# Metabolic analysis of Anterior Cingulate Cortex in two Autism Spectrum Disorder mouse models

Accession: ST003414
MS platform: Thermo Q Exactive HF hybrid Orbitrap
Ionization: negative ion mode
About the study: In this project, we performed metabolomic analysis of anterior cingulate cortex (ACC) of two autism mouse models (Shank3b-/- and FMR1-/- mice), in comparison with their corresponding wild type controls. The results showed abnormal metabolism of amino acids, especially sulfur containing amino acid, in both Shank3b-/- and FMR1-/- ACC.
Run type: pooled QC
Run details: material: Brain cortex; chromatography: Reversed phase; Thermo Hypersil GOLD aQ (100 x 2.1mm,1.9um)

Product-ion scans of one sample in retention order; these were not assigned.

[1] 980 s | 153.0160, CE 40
{78.9591, 73} {89.0029, 20} {133.0097, 999}
{134.0088, 45} {153.0164, 187}

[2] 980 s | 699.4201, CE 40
{78.9595, 155} {232.0776, 37} {255.2341, 672}
{281.2494, 999} {302.2846, 131} {302.3189, 42}
{311.1664, 36} {395.1767, 143} {417.2408, 51}
{423.1161, 76} {428.3721, 38} {455.1424, 85}
{511.6225, 42} {639.3989, 81}

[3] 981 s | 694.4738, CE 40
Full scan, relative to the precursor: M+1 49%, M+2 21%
{92.9678, 231} {115.9209, 798} {125.0535, 241}
{149.1206, 364} {226.7439, 262} {302.2662, 406}
{302.3032, 999}

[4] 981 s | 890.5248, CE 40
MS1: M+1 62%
{101.1334, 50} {115.9210, 999} {130.9444, 432}
{199.0402, 46} {302.2947, 252} {846.3013, 58}

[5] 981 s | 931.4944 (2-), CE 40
{253.0165, 60} {290.0887, 139} {302.2846, 124}
{647.3754, 57} {931.4996, 999} {1039.2765, 61}
{1572.8751, 168}

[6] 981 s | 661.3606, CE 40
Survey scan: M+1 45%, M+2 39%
{58.9739, 318} {220.9871, 402} {302.2832, 999}
{302.3186, 365} {433.2907, 370} {448.3825, 378}
{652.3030, 385}

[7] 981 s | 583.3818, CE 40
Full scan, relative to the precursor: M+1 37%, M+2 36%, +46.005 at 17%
{88.0159, 781} {277.7595, 661} {470.4694, 649}
{480.4929, 999} {571.4548, 669}

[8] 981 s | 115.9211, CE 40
{99.9057, 5} {99.9261, 388} {100.9263, 11}
{115.9210, 999}

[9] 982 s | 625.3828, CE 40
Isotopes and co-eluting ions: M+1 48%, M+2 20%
{61.9886, 90} {71.0292, 12} {194.9827, 12}
{207.9703, 15} {210.9561, 60} {228.9312, 14}
{302.2964, 42} {347.1154, 12} {363.1497, 390}
{365.1288, 89} {381.1603, 999} {607.3762, 15}
{609.3523, 14} {625.3823, 195}

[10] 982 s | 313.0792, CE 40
{56.8012, 370} {74.9905, 505} {91.0222, 999}
{107.7033, 420} {137.8915, 456}

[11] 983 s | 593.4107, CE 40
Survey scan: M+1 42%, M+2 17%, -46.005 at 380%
{87.9499, 932} {95.0363, 843} {358.9673, 999}
{494.4418, 907} {527.3660, 922}

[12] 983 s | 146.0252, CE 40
{101.1275, 77} {146.0252, 999}

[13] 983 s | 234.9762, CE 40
{59.0140, 999} {59.9228, 10} {103.0020, 17}
{148.9390, 36} {156.9095, 11} {190.9868, 25}
{191.9841, 22} {207.9530, 46} {234.9761, 48}

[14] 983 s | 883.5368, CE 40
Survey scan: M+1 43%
{78.9593, 845} {96.9698, 244} {152.9960, 316}
{234.8274, 94} {236.7553, 100} {241.0130, 314}
{281.2481, 496} {302.2794, 217} {522.0652, 119}
{883.5302, 999}

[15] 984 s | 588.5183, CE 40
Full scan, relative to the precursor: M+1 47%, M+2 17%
{61.0102, 351} {149.9937, 118} {208.9103, 121}
{302.2997, 274} {448.7284, 121} {526.4970, 201}
{588.5178, 999}

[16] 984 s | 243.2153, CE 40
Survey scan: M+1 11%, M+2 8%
{71.0302, 58} {89.9156, 55} {141.9289, 96}
{142.9257, 196} {166.8407, 56} {175.8451, 52}
{227.1841, 97} {243.2153, 999}

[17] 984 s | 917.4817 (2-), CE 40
{126.0565, 40} {138.0562, 21} {142.0514, 36}
{154.0514, 45} {170.0460, 16} {229.3636, 16}
{290.0887, 241} {291.0930, 29} {581.1868, 41}
{888.6489, 16} {917.4810, 999} {1253.7773, 22}
{1544.8801, 115} {1545.8575, 98}

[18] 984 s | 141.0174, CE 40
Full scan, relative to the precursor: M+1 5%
{59.0141, 999} {60.9796, 205} {63.0690, 203}

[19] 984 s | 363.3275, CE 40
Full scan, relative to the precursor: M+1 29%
{57.0161, 64} {298.0259, 73} {302.2834, 290}
{302.6880, 82} {317.9374, 96} {363.3280, 999}

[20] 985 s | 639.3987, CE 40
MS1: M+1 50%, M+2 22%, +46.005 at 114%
{196.9228, 18} {207.9718, 20} {224.9720, 40}
{363.1501, 321} {379.1430, 50} {395.1758, 999}
{569.5677, 20} {639.3975, 299}

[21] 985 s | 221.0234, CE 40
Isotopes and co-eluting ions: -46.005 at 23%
{62.9946, 26} {89.0025, 107} {129.8947, 27}
{177.0178, 40} {203.0114, 27} {221.0240, 999}

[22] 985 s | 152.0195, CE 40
{57.0203, 22} {132.0133, 999} {133.0095, 330}
{152.0194, 165}

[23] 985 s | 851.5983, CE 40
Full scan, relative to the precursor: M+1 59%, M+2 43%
{132.1641, 112} {137.1710, 101} {140.0765, 104}
{142.0493, 134} {149.1198, 141} {255.2347, 247}
{302.2740, 215} {302.3145, 260} {363.1477, 240}
{437.1663, 141} {591.3429, 218} {607.3735, 999}
{851.5903, 629}

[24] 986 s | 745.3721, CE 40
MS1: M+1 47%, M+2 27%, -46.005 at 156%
{78.9593, 268} {86.8885, 88} {151.8592, 104}
{255.2340, 999} {256.2378, 298} {281.2496, 947}
{282.2527, 488} {501.0940, 274} {546.7274, 108}
{567.8537, 95} {685.3478, 301}

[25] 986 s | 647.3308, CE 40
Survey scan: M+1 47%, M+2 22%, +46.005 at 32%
{58.0507, 167} {78.9593, 171} {100.8694, 141}
{143.9122, 139} {213.2735, 148} {238.7950, 143}
{255.2348, 270} {302.2703, 322} {302.3088, 331}
{450.8744, 162} {647.3273, 999}

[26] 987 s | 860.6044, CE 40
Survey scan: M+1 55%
{78.9593, 455} {95.9903, 100} {96.8664, 105}
{125.0012, 146} {247.7722, 107} {281.2493, 999}
{302.2750, 271} {302.3148, 234} {611.1635, 127}
{650.6635, 130} {725.5099, 187} {836.8145, 120}

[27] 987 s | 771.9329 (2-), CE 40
{114.1726, 62} {115.9212, 124} {130.9452, 66}
{152.9960, 287} {255.2339, 150} {281.2491, 999}
{282.2523, 430} {283.2635, 178} {290.0862, 64}
{298.9091, 66} {455.4672, 60} {835.2912, 96}
{950.2371, 68}

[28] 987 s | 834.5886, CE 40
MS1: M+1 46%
{59.0138, 183} {78.9593, 999} {125.0010, 162}
{152.9965, 398} {255.2337, 889} {281.2487, 493}
{283.2654, 724} {297.2450, 364} {302.3068, 141}
{419.2592, 508} {437.2668, 120} {699.4989, 251}
{747.4988, 337} {760.5500, 432}

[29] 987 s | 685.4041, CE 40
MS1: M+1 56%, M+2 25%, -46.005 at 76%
{81.9637, 55} {92.1256, 60} {258.2758, 77}
{272.3202, 68} {302.2990, 110} {363.1498, 517}
{365.1301, 117} {381.1598, 999} {423.1149, 154}
{441.1259, 117} {459.1377, 105} {625.3832, 654}

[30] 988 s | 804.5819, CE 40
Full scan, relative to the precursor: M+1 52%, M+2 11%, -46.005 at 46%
{77.8909, 67} {78.9591, 238} {131.9098, 74}
{152.9958, 68} {255.2334, 999} {281.2495, 546}
{327.2311, 105} {341.2496, 226} {516.2547, 72}
{583.2936, 71} {639.6026, 74} {744.5488, 255}
{747.0668, 77}

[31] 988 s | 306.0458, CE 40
{50.9904, 567} {131.0141, 600} {174.0241, 999}
{175.0218, 590} {288.0346, 913} {294.1810, 577}

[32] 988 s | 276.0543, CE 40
{69.8826, 165} {130.0180, 729} {131.0140, 999}
{144.0319, 218} {145.0300, 268} {232.0470, 246}
{250.0454, 166} {253.7239, 193} {276.0551, 321}

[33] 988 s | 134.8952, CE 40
{99.9264, 72} {120.9773, 14} {134.8951, 999}

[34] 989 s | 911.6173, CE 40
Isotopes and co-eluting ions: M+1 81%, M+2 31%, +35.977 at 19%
{86.0883, 247} {142.0347, 236} {144.0558, 268}
{302.2831, 999} {366.9921, 256} {667.3336, 273}
{721.0125, 258} {851.5806, 429}

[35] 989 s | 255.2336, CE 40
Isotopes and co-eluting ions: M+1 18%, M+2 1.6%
{116.9285, 8} {255.2337, 999}

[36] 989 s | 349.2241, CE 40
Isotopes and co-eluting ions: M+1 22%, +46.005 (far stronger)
{51.6483, 87} {89.4579, 84} {98.1656, 96}
{100.8317, 98} {104.4898, 88} {246.3999, 118}
{302.2690, 189} {302.3094, 186} {349.2256, 999}

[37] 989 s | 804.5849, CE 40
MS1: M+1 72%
{78.9594, 272} {168.0434, 88} {208.1319, 72}
{255.2334, 999} {281.2494, 524} {297.2598, 80}
{302.2823, 85} {327.2345, 95} {341.2502, 407}
{352.2403, 74} {463.1837, 72} {480.3141, 89}
{702.5561, 75} {744.5528, 288}

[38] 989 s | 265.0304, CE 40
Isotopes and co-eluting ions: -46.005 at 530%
{96.9603, 167} {131.0136, 157} {133.0097, 999}
{176.9689, 107} {221.0221, 199} {265.0287, 235}

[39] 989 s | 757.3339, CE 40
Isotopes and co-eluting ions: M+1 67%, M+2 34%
{115.9210, 999} {130.9445, 360} {209.2029, 260}
{255.1655, 209} {287.9469, 222} {302.3073, 306}

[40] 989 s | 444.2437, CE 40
{59.9234, 179} {226.8217, 191} {302.2677, 298}
{302.3095, 694} {303.2402, 221} {444.2462, 999}

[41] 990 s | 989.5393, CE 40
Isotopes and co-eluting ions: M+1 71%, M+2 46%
{101.1350, 115} {174.8524, 107} {302.2888, 569}
{501.0927, 999} {727.2994, 324} {745.3105, 237}
{796.7845, 139} {861.2371, 168}

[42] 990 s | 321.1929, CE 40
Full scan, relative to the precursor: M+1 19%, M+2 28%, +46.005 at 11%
{51.0564, 40} {56.9494, 44} {58.0846, 37}
{76.9703, 455} {93.0013, 46} {94.9809, 55}
{106.1142, 55} {150.9892, 72} {287.1523, 55}
{302.2973, 98} {303.1821, 378} {321.1930, 999}

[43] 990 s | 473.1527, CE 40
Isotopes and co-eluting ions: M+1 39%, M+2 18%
{76.8774, 102} {100.8615, 104} {228.9297, 252}
{302.2722, 201} {302.3090, 233} {423.1137, 155}
{441.3883, 100} {473.1530, 999}

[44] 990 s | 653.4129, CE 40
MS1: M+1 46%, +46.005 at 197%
{101.1325, 255} {124.9681, 207} {142.8949, 206}
{302.3033, 841} {308.9448, 225} {409.1892, 999}
{441.0476, 244} {653.4086, 473}

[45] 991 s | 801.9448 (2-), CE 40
{152.9961, 553} {192.6358, 121} {255.2339, 999}
{295.2433, 157} {302.2708, 311} {302.3118, 303}
{391.2278, 199} {584.6984, 146} {719.4666, 324}
{720.4731, 208} {1046.4453, 128} {1193.5837, 143}
{1270.3607, 140} {1414.0994, 146}

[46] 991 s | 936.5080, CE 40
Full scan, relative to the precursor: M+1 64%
{98.8989, 75} {103.8916, 68} {115.9210, 999}
{130.9443, 492} {154.0824, 66} {291.8384, 88}
{333.0104, 79} {742.5489, 86}

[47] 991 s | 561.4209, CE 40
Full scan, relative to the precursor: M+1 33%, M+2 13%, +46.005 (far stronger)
{100.0708, 98} {103.0307, 89} {302.2772, 350}
{561.4207, 999}

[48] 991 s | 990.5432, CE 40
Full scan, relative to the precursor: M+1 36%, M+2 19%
{78.9812, 172} {84.0601, 188} {167.1351, 197}
{242.1858, 192} {302.2898, 999} {501.0923, 749}
{502.0929, 584} {746.3214, 367}

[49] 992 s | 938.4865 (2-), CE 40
{152.9958, 220} {255.2335, 229} {302.2874, 769}
{332.0965, 193} {519.6141, 243} {580.2561, 219}
{938.4786, 999} {1638.1895, 235} {1854.3708, 241}

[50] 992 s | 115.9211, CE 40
{99.9261, 389} {100.9263, 12} {115.9210, 999}

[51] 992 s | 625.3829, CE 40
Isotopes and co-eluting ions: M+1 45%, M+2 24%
{56.0648, 11} {114.0521, 12} {210.9555, 59}
{212.9353, 21} {302.2635, 21} {302.3047, 43}
{363.1494, 330} {365.1273, 68} {381.1030, 22}
{381.1600, 999} {381.2183, 19} {469.3116, 16}
{609.3438, 19} {625.3823, 193}

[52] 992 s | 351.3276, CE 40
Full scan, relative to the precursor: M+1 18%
{64.9923, 54} {142.9241, 52} {153.0642, 55}
{216.0527, 63} {247.9158, 62} {351.3277, 999}

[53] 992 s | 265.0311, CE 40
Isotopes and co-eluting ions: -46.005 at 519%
{96.0055, 81} {96.9606, 197} {131.0144, 231}
{133.0094, 999} {221.0240, 198} {237.0304, 100}
{247.0216, 104} {251.1137, 108} {265.0310, 192}

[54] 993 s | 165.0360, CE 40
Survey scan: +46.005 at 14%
{78.9842, 74} {118.9248, 110} {145.0297, 679}
{146.0291, 145} {149.0099, 999}

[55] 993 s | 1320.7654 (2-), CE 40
{252.4035, 84} {290.0890, 155} {539.4405, 87}
{917.4832, 911} {917.9814, 999} {918.4758, 255}
{1544.8350, 102}

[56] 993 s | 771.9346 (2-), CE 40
{110.0621, 128} {156.4323, 150} {204.9754, 138}
{209.9552, 132} {255.2345, 380} {275.1081, 127}
{281.2500, 999} {282.2554, 243} {283.2648, 346}
{290.0905, 232} {302.2896, 508} {309.2437, 257}
{460.6145, 124} {1458.5481, 133}

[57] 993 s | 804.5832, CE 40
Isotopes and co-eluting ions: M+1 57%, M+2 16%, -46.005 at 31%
{78.9592, 298} {152.9971, 88} {255.2331, 999}
{281.2497, 388} {302.2892, 214} {327.2310, 122}
{341.2483, 368} {432.1099, 94} {476.7311, 99}
{570.4925, 103} {591.5478, 104} {628.1805, 107}
{744.5479, 300}

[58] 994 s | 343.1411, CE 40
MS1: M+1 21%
{99.9258, 188} {177.9025, 372} {216.9377, 138}
{307.0649, 151} {330.1329, 167} {343.1410, 999}

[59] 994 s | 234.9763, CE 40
{59.0140, 999} {60.0173, 12} {103.0017, 16}
{106.9287, 11} {148.9396, 37} {174.9545, 13}
{190.9864, 24} {191.9847, 19} {207.9534, 33}
{217.8815, 11} {234.9766, 22}

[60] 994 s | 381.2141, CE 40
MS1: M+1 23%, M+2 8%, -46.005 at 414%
{50.0252, 53} {59.0140, 999} {127.1264, 52}
{147.0101, 64} {321.1946, 96} {363.1487, 107}

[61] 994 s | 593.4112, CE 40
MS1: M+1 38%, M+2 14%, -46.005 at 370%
{89.0089, 278} {132.0560, 254} {174.1666, 265}
{219.2442, 258} {302.2932, 999}

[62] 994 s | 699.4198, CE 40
{78.9593, 320} {150.0574, 93} {152.9966, 167}
{255.2339, 348} {281.2490, 999} {302.2733, 151}
{302.3126, 156} {346.3973, 95} {395.1748, 225}
{417.2421, 162} {423.1121, 101} {504.9409, 111}
{563.6683, 87} {577.3477, 98}

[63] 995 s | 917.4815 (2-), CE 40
{126.0565, 40} {138.0564, 24} {142.0515, 42}
{154.0516, 37} {168.0672, 16} {170.0459, 17}
{290.0887, 258} {308.2970, 19} {581.1840, 25}
{888.6423, 17} {917.4814, 999} {1253.7716, 18}
{1544.8712, 162} {1545.8682, 106}

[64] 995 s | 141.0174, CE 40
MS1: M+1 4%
{59.0141, 999} {91.9115, 136} {101.1254, 128}

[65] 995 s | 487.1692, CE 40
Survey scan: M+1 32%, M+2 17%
{242.9464, 167} {302.2955, 159} {389.4308, 118}
{455.1385, 192} {487.1698, 999}

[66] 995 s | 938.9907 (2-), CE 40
{140.5469, 133} {152.9973, 138} {206.8564, 153}
{230.1330, 138} {252.7332, 123} {332.1018, 158}
{459.7234, 132} {535.1880, 126} {557.1296, 155}
{938.9910, 999} {978.7554, 141}

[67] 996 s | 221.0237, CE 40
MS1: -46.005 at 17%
{87.0067, 27} {88.0061, 20} {89.0026, 132}
{107.0129, 20} {121.8691, 14} {133.0096, 14}
{177.0181, 22} {178.0155, 16} {188.2069, 14}
{197.0425, 14} {203.0136, 19} {221.0236, 999}

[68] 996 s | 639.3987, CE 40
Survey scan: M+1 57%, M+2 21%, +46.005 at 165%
{65.9511, 28} {172.9376, 37} {224.9733, 51}
{363.1480, 320} {379.1462, 48} {395.1756, 999}
{607.3669, 42} {639.3980, 354}

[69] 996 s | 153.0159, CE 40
{56.0008, 16} {78.9591, 41} {85.9466, 19}
{89.0026, 17} {102.9180, 17} {105.1447, 20}
{133.0096, 999} {134.0089, 47} {148.1081, 18}
{153.0158, 192}

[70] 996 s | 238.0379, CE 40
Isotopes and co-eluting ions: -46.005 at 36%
{59.0140, 999} {59.0916, 158} {60.0175, 160}
{143.8975, 151}

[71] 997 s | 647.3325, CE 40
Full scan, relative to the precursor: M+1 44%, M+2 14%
{56.0743, 382} {78.9595, 331} {261.8225, 376}
{302.3113, 999} {601.9941, 393} {647.3339, 692}

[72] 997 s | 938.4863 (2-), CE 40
{136.6203, 153} {146.9420, 141} {290.0862, 174}
{332.1026, 187} {506.7328, 139} {938.4794, 999}
{1032.0465, 156} {1346.3273, 158}

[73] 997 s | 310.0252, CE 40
{277.9968, 427} {292.0149, 397} {302.2761, 999}
{302.3187, 541}

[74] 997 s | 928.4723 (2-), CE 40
{152.9954, 706} {156.3366, 500} {191.0293, 531}
{210.0384, 762} {290.0888, 816} {312.0695, 999}
{355.9962, 648} {389.8435, 552} {470.1519, 917}
{483.3389, 607}

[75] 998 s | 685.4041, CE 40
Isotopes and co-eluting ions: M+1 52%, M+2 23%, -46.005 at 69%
{100.0757, 85} {122.8518, 72} {201.9630, 80}
{210.9559, 85} {302.3069, 257} {338.2240, 81}
{363.1492, 429} {381.1598, 999} {423.1146, 107}
{441.1282, 135} {459.1310, 97} {625.3813, 480}
{679.1118, 92}

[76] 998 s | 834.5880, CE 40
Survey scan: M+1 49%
{59.0140, 226} {78.9593, 999} {125.0012, 122}
{152.9966, 443} {255.2340, 839} {281.2500, 441}
{283.2654, 780} {297.2439, 426} {302.2861, 364}
{419.2568, 372} {437.2660, 148} {699.4994, 166}
{747.4939, 338} {760.5552, 542}

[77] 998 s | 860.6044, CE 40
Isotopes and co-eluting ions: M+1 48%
{78.9591, 362} {90.0573, 212} {115.9214, 219}
{131.8881, 190} {202.9762, 235} {281.2502, 999}
{302.2999, 255} {715.0204, 251} {804.2735, 224}

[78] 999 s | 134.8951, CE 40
{65.0013, 13} {99.9262, 62} {120.9770, 24}
{134.8952, 999}

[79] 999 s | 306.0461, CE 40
{62.0800, 116} {80.9643, 124} {130.0187, 126}
{131.0143, 245} {155.8921, 148} {174.0247, 812}
{175.0217, 748} {203.1390, 118} {221.0157, 111}
{244.0287, 158} {288.0363, 999}

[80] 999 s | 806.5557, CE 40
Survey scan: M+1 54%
{78.9595, 711} {80.0827, 156} {96.9608, 273}
{152.9970, 259} {253.2157, 388} {255.2337, 999}
{292.2706, 178} {302.2844, 272} {806.5463, 350}

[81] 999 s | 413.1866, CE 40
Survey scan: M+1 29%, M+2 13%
{126.8580, 44} {154.9481, 198} {168.9637, 999}
{186.9750, 68} {302.2807, 133} {363.1483, 49}
{381.1623, 57} {413.1850, 134}

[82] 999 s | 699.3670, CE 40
{78.9594, 232} {104.0624, 198} {136.0228, 178}
{152.9967, 199} {255.2345, 428} {281.2491, 999}
{376.1895, 200} {395.1752, 261} {417.2433, 343}
{639.3963, 317} {699.3631, 715}

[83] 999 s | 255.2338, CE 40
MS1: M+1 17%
{113.8410, 6} {255.2340, 999}

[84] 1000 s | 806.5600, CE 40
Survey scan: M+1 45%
{78.9592, 623} {125.0015, 228} {253.2186, 501}
{255.2344, 999} {283.2654, 230} {671.4680, 308}

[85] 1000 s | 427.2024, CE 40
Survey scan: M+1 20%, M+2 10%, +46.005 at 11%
{129.9748, 116} {168.9633, 534} {182.9794, 999}
{209.2673, 107} {271.7339, 121} {302.2928, 479}
{395.1801, 163} {427.2013, 165}

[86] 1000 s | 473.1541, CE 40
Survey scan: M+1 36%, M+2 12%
{119.0463, 151} {134.0280, 155} {190.1410, 172}
{191.7716, 136} {218.0852, 140} {219.0797, 155}
{299.2402, 140} {299.7016, 140} {336.7320, 145}
{385.2733, 193} {473.1562, 999}

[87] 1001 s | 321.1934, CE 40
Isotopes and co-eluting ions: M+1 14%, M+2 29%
{76.9704, 484} {94.9814, 128} {150.9900, 89}
{158.1396, 102} {238.7941, 106} {303.1829, 514}
{321.1924, 999}

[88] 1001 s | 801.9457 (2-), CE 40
{134.4545, 431} {153.2501, 415} {172.9417, 415}
{281.2493, 627} {302.2923, 773} {1544.8607, 999}
{1545.8831, 681}

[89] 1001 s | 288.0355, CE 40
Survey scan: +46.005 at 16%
{54.3149, 98} {60.3121, 115} {62.4459, 123}
{75.4838, 106} {99.3221, 129} {104.5667, 106}
{124.6548, 120} {141.1414, 107} {284.4915, 116}
{288.0374, 999}

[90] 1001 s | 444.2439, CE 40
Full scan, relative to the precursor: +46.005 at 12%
{69.9053, 140} {302.2668, 313} {302.3064, 472}
{444.2436, 999}

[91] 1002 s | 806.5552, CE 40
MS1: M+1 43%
{78.9593, 738} {107.0849, 190} {125.0014, 409}
{216.0176, 203} {222.8367, 182} {247.2430, 210}
{253.2175, 449} {255.2347, 999} {273.7251, 207}
{283.2648, 351} {302.2860, 176} {461.1728, 207}
{671.4604, 258} {806.5481, 267}
